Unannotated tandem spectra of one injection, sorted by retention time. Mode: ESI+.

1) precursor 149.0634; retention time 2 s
```text
105.0282, 100.0%
106.0316, 10.9%
77.0322, 4.8%
80.9874, 2.9%
82.0118, 2.4%
117.0098, 2.2%
```

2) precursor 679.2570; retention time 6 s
```text
365.1354, 100.0%
337.1060, 79.5%
366.1394, 52.0%
338.1115, 11.7%
400.9066, 5.4%
470.6884, 5.2%
487.9245, 5.0%
378.9928, 4.6%
605.9053, 4.6%
466.5507, 4.2%
```

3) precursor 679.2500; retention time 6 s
```text
365.1353, 100.0%
337.1049, 35.6%
366.1401, 31.2%
338.1074, 6.5%
365.0663, 4.1%
372.9952, 3.3%
514.4518, 3.2%
657.5568, 3.2%
349.9731, 2.7%
383.0557, 2.7%
```

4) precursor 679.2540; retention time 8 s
```text
365.1374, 100.0%
337.1063, 47.6%
366.1386, 44.3%
338.1063, 16.5%
365.0777, 3.9%
622.0233, 3.9%
106.0342, 3.5%
356.9350, 3.3%
487.5428, 3.2%
552.9678, 3.2%
```

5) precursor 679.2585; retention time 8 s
```text
365.1333, 100.0%
337.1029, 59.7%
366.1380, 21.1%
338.1092, 5.4%
514.9044, 3.8%
366.2010, 3.4%
390.0383, 3.0%
474.9854, 3.0%
338.0331, 2.8%
540.4865, 2.8%
```

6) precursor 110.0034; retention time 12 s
```text
86.9868, 100.0%
110.0022, 97.9%
82.0070, 92.4%
100.0191, 90.5%
104.9981, 69.4%
96.9829, 16.4%
83.0083, 13.1%
105.9979, 6.7%
87.9843, 5.7%
97.9826, 5.6%
```

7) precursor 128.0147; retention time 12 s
```text
128.0153, 100.0%
110.0036, 38.4%
82.0072, 11.5%
100.0173, 7.4%
85.9564, 6.1%
84.9535, 6.1%
111.0060, 3.7%
123.0076, 2.9%
86.9499, 2.7%
117.0360, 2.7%
```

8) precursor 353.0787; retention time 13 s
```text
264.0750, 100.0%
272.0632, 55.4%
183.0477, 28.0%
281.0706, 25.0%
203.0511, 19.9%
295.9913, 19.9%
173.0401, 16.9%
222.9914, 16.9%
241.0332, 16.6%
265.0776, 16.6%
```

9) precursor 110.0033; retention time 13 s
```text
86.9858, 100.0%
82.0068, 94.4%
100.0185, 83.7%
110.0021, 43.9%
104.9967, 31.1%
101.0246, 16.3%
87.9881, 15.3%
96.9833, 14.3%
98.9802, 11.7%
98.9674, 9.2%
```

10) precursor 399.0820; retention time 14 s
```text
219.0233, 100.0%
217.0665, 30.9%
203.0465, 13.9%
177.0051, 13.2%
279.0321, 9.2%
221.0318, 7.6%
309.0522, 7.4%
218.0701, 6.6%
213.0142, 5.7%
249.0269, 5.5%
```

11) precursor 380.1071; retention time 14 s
```text
200.0419, 100.0%
203.0500, 98.5%
290.0744, 30.1%
191.0360, 8.8%
209.0479, 6.4%
201.0465, 5.9%
155.0251, 3.7%
204.0535, 2.4%
281.0712, 2.3%
291.0848, 2.1%
```

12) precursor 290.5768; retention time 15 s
```text
200.0418, 100.0%
191.0369, 19.5%
209.0471, 11.2%
201.0466, 7.0%
155.0261, 4.2%
161.0252, 3.7%
182.0307, 3.3%
170.0314, 3.2%
146.0203, 2.7%
164.0314, 2.3%
```

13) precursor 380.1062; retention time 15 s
```text
203.0500, 100.0%
200.0410, 82.8%
290.0756, 38.2%
191.0361, 9.8%
209.0470, 6.9%
204.0537, 3.4%
291.0759, 3.0%
170.0292, 2.8%
201.0440, 2.0%
155.0231, 2.0%
```

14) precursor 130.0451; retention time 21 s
```text
130.0449, 100.0%
84.0376, 40.7%
86.0893, 14.3%
102.0479, 2.9%
83.0432, 1.6%
106.9661, 1.6%
```

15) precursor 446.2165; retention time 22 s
```text
132.0969, 100.0%
149.0553, 15.5%
86.0907, 14.9%
133.1002, 4.8%
338.1070, 4.2%
267.0852, 2.9%
269.9975, 2.9%
305.9432, 2.9%
233.0719, 2.6%
288.0831, 2.6%
```

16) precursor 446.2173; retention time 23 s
```text
132.0982, 100.0%
86.0887, 24.3%
133.1011, 14.2%
149.0544, 13.7%
234.0793, 5.0%
150.0592, 4.5%
328.9375, 4.2%
194.9859, 4.1%
389.1208, 3.4%
281.1229, 2.8%
```

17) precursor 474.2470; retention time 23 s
```text
132.0970, 100.0%
86.0899, 22.2%
163.0686, 22.2%
133.1039, 12.2%
164.0737, 9.2%
330.0603, 7.8%
366.1521, 7.8%
337.1473, 7.3%
281.0644, 6.1%
198.0702, 5.7%
```

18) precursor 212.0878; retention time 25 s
```text
149.0561, 100.0%
105.0267, 25.2%
212.0905, 10.7%
150.0601, 8.3%
106.0361, 5.2%
187.9973, 4.3%
127.0552, 3.1%
162.0573, 3.1%
208.0480, 3.1%
178.9907, 3.0%
```

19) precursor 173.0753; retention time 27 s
```text
173.0745, 100.0%
111.0397, 6.3%
133.0283, 6.1%
155.0202, 5.9%
98.9714, 4.7%
103.9990, 4.7%
126.9677, 4.7%
127.0779, 4.5%
136.9343, 4.5%
150.0144, 4.3%
```

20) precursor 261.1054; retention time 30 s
```text
172.9918, 100.0%
164.9242, 96.1%
198.0766, 68.6%
181.0917, 54.9%
137.0859, 53.0%
105.0707, 51.0%
202.0811, 51.0%
221.9948, 51.0%
85.0571, 49.0%
167.9830, 47.0%
```

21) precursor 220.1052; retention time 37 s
```text
176.1140, 100.0%
220.1052, 49.3%
95.0573, 17.1%
177.1145, 14.2%
82.0594, 9.4%
130.9894, 7.9%
190.9624, 7.7%
207.0675, 7.0%
171.0632, 6.5%
172.9367, 5.5%
```

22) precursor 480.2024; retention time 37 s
```text
166.0830, 100.0%
337.0982, 33.8%
120.0779, 22.8%
149.0536, 22.1%
282.0578, 13.1%
310.0261, 11.0%
324.0260, 10.7%
385.1053, 10.3%
158.9083, 10.0%
337.0327, 9.7%
```

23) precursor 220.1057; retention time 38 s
```text
176.1158, 100.0%
220.1063, 24.9%
95.0555, 11.9%
197.0080, 11.4%
177.1065, 8.6%
190.9530, 8.6%
215.0156, 7.9%
147.0221, 7.2%
173.0000, 7.2%
204.9663, 7.2%
```

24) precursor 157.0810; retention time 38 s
```text
157.0815, 100.0%
139.0384, 11.9%
133.0385, 11.6%
134.0459, 9.7%
146.9899, 9.0%
119.9463, 7.7%
139.0679, 7.7%
83.0438, 6.8%
116.9705, 6.8%
97.0207, 6.5%
```

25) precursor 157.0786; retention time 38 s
```text
157.0811, 100.0%
111.0898, 10.6%
139.0418, 8.6%
105.0683, 8.4%
127.0720, 7.6%
105.0177, 7.1%
140.0784, 7.1%
141.0886, 6.4%
144.9970, 6.1%
98.0261, 5.9%
```

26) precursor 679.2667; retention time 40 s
```text
365.1351, 100.0%
337.1035, 33.9%
366.1380, 18.8%
338.1068, 13.6%
365.1792, 5.8%
262.8892, 5.2%
373.0212, 3.8%
367.1447, 3.4%
479.0612, 3.3%
395.0211, 3.2%
```

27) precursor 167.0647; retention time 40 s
```text
120.0759, 100.0%
167.0662, 20.4%
121.0824, 18.3%
84.0339, 8.3%
143.0276, 8.3%
84.9539, 8.1%
102.9634, 7.9%
134.9401, 5.6%
137.0443, 5.6%
128.0966, 5.0%
```

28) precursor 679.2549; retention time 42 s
```text
365.1370, 100.0%
337.1059, 43.7%
366.1412, 29.8%
338.1096, 15.7%
272.8514, 6.1%
337.1442, 5.5%
284.8648, 4.1%
509.9264, 3.7%
420.4111, 3.5%
384.1303, 3.0%
```

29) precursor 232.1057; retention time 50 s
```text
232.1093, 100.0%
94.0567, 42.3%
102.0518, 40.8%
186.9545, 39.4%
207.9493, 36.6%
191.0569, 35.2%
109.0594, 32.4%
173.0636, 29.6%
136.1108, 26.8%
158.9627, 23.9%
```

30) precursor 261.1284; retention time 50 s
```text
214.1428, 100.0%
163.1122, 61.6%
129.0489, 57.7%
144.0959, 57.7%
166.0821, 55.7%
204.1194, 51.9%
177.9428, 50.0%
202.1194, 44.2%
191.0556, 38.5%
105.0262, 36.6%
```

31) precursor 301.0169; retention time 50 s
```text
221.0568, 100.0%
169.0464, 22.6%
185.0788, 21.7%
222.0536, 18.1%
301.0196, 16.2%
186.0858, 15.0%
223.0526, 12.4%
204.0269, 9.5%
173.0107, 8.8%
145.0015, 8.1%
```

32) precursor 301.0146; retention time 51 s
```text
221.0561, 100.0%
223.0554, 43.6%
186.0845, 35.8%
301.0123, 26.2%
222.0617, 22.3%
157.0815, 19.0%
224.0631, 9.8%
204.0266, 8.0%
290.1820, 7.0%
163.9908, 5.7%
```

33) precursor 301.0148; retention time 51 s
```text
221.0574, 100.0%
186.0853, 18.4%
222.0605, 13.5%
185.0795, 10.1%
223.0542, 9.0%
157.0790, 8.8%
187.0947, 5.1%
204.0316, 4.3%
99.1118, 3.9%
245.1600, 3.8%
```

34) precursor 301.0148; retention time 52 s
```text
221.0577, 100.0%
186.0870, 26.4%
223.0531, 21.5%
222.0588, 16.4%
301.0129, 11.7%
185.0811, 8.4%
145.0796, 3.6%
267.1373, 3.2%
163.0709, 3.1%
157.0999, 3.0%
```

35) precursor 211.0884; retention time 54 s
```text
149.0569, 100.0%
105.0281, 36.9%
150.0601, 9.6%
89.0526, 4.4%
101.0471, 3.7%
123.0400, 3.7%
83.0833, 3.2%
178.9862, 2.8%
183.9043, 2.8%
98.9770, 2.5%
```

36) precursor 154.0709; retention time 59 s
```text
154.0712, 100.0%
134.0551, 27.0%
105.0333, 12.3%
79.0463, 8.1%
137.0926, 7.3%
114.0415, 6.8%
137.0169, 5.8%
96.0298, 5.0%
133.0036, 4.0%
```

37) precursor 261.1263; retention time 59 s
```text
237.0749, 100.0%
176.1145, 69.1%
191.0532, 61.9%
242.0971, 57.2%
244.1387, 57.2%
86.0897, 54.8%
207.1435, 54.8%
173.0136, 50.0%
123.0379, 47.6%
243.1488, 47.6%
```

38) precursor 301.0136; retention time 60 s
```text
221.0559, 100.0%
186.0858, 51.5%
223.0544, 25.7%
301.0104, 19.6%
157.1092, 12.0%
222.0528, 10.2%
185.0739, 8.6%
187.0740, 8.2%
224.0618, 7.8%
220.0422, 6.8%
```

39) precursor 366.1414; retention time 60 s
```text
233.0742, 100.0%
366.1410, 65.7%
243.0999, 13.1%
271.0197, 13.1%
289.0284, 12.5%
248.0274, 12.2%
157.0998, 8.5%
173.0443, 8.5%
326.1606, 7.9%
341.9584, 7.6%
```

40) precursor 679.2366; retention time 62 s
```text
365.1357, 100.0%
337.1082, 69.3%
366.1323, 32.3%
338.1092, 10.5%
367.1291, 7.3%
367.1553, 5.3%
406.1503, 5.3%
438.9521, 5.1%
487.0029, 5.1%
506.7766, 4.5%
```

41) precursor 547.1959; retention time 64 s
```text
337.1052, 100.0%
338.1096, 18.8%
233.0753, 13.3%
365.1331, 5.2%
416.8776, 3.4%
343.0543, 3.0%
231.1388, 2.9%
273.0531, 2.9%
166.0657, 2.8%
451.0070, 2.8%
```

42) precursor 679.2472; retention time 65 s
```text
365.1363, 100.0%
337.1041, 57.4%
366.1399, 30.3%
338.1049, 17.3%
367.1450, 11.6%
469.0666, 5.0%
429.9445, 3.9%
474.0143, 3.9%
542.7437, 3.9%
430.0212, 3.3%
```

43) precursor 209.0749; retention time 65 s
```text
149.0548, 100.0%
105.0277, 39.6%
181.0300, 9.5%
167.0040, 8.0%
170.0619, 6.8%
180.9085, 6.2%
134.1032, 5.9%
119.0439, 5.3%
105.0632, 4.7%
```

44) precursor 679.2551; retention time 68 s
```text
365.1373, 100.0%
337.1042, 44.2%
366.1388, 28.0%
338.1041, 9.8%
367.1288, 7.1%
575.5544, 3.3%
378.1125, 3.2%
497.4834, 3.0%
366.1823, 2.9%
466.9716, 2.7%
```

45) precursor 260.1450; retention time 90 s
```text
180.0882, 100.0%
143.1012, 59.4%
243.0289, 28.4%
158.0685, 23.9%
231.0743, 21.3%
217.0749, 16.2%
241.0081, 16.2%
83.0826, 14.2%
237.0347, 14.2%
115.0309, 13.2%
```

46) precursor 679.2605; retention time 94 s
```text
365.1389, 100.0%
337.1058, 36.6%
366.1380, 31.2%
338.1174, 6.1%
183.1038, 5.1%
282.0750, 4.6%
262.8779, 4.2%
491.1004, 3.8%
597.0643, 3.8%
344.0935, 3.6%
```

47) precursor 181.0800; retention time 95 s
```text
181.0802, 100.0%
159.9685, 21.6%
131.9679, 7.4%
165.0926, 7.0%
175.9804, 6.5%
109.0569, 5.6%
102.9642, 5.3%
113.9556, 5.3%
155.9758, 5.3%
164.0020, 5.3%
```

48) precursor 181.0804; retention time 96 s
```text
181.0794, 100.0%
113.9602, 19.5%
141.9510, 18.7%
99.0380, 11.0%
112.9600, 11.0%
165.0869, 8.1%
159.9642, 7.7%
```

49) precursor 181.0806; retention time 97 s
```text
181.0816, 100.0%
159.9655, 8.6%
141.9555, 6.2%
153.0861, 4.8%
124.0495, 4.4%
95.0440, 3.6%
140.9442, 3.5%
172.9413, 3.5%
84.9602, 3.2%
133.0162, 2.6%
```

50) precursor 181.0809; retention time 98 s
```text
181.0810, 100.0%
141.9532, 11.0%
81.0642, 3.8%
139.9551, 3.8%
105.0099, 3.6%
133.0548, 3.6%
159.9669, 3.6%
137.0956, 3.3%
157.9658, 3.2%
158.0248, 3.2%
```

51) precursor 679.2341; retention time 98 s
```text
365.1328, 100.0%
337.1025, 38.7%
366.1354, 31.9%
338.1110, 13.3%
365.0646, 4.9%
366.1021, 4.9%
463.5081, 4.3%
444.8733, 4.0%
363.0006, 3.9%
338.0431, 3.7%
```

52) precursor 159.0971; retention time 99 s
```text
141.0884, 100.0%
97.0619, 21.4%
106.9891, 13.9%
128.9491, 8.2%
107.9455, 7.6%
116.9688, 5.7%
```

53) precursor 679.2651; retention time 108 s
```text
365.1348, 100.0%
337.1028, 64.8%
366.1420, 27.4%
338.1098, 15.1%
390.0200, 3.8%
622.0489, 3.3%
420.0605, 3.2%
593.3799, 3.2%
236.0750, 3.0%
485.0729, 2.8%
```

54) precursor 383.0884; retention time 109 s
```text
383.0931, 100.0%
225.1025, 16.5%
221.0438, 12.1%
223.0944, 11.5%
305.0831, 11.1%
253.1468, 10.8%
200.0637, 8.8%
246.9705, 8.1%
303.0028, 8.1%
194.0537, 7.7%
```

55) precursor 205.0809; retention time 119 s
```text
205.0828, 100.0%
147.0363, 44.2%
105.0295, 11.5%
194.0837, 7.2%
99.0386, 6.9%
174.1034, 6.6%
191.0522, 5.9%
85.0240, 5.4%
188.0370, 5.4%
158.0025, 4.9%
```

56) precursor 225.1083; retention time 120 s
```text
225.1074, 100.0%
207.0969, 3.4%
182.0797, 3.0%
223.0422, 3.0%
173.0663, 2.9%
209.0860, 2.9%
196.1540, 2.9%
166.9880, 2.5%
152.9516, 2.4%
145.0447, 2.3%
```

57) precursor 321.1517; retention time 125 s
```text
321.1512, 100.0%
303.1403, 64.6%
319.1341, 9.6%
304.1426, 7.0%
304.2022, 3.3%
174.1030, 3.0%
215.0613, 2.7%
183.0105, 2.6%
140.0435, 2.3%
139.0320, 2.3%
```

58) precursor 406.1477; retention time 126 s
```text
303.0851, 100.0%
304.0880, 10.8%
151.0356, 10.3%
223.0900, 4.2%
167.0587, 3.5%
132.0222, 3.2%
104.0651, 3.1%
87.0400, 2.1%
123.0289, 2.1%
139.0347, 2.1%
```

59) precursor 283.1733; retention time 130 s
```text
89.0521, 100.0%
133.0812, 79.2%
177.1073, 60.1%
239.1471, 14.7%
223.0907, 11.7%
265.1255, 8.7%
267.0585, 8.2%
281.1316, 8.2%
126.1302, 6.9%
134.0814, 6.9%
```

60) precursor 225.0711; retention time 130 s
```text
225.0716, 100.0%
223.0975, 13.9%
207.1006, 9.9%
136.9265, 9.2%
149.0821, 6.5%
197.1074, 6.5%
207.0786, 6.3%
153.0916, 6.1%
200.9873, 6.1%
153.0544, 5.8%
```

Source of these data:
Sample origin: Homo sapiens
Mass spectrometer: maXis
Clinical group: healthy
Material: skin
Study: DrugMetabolism
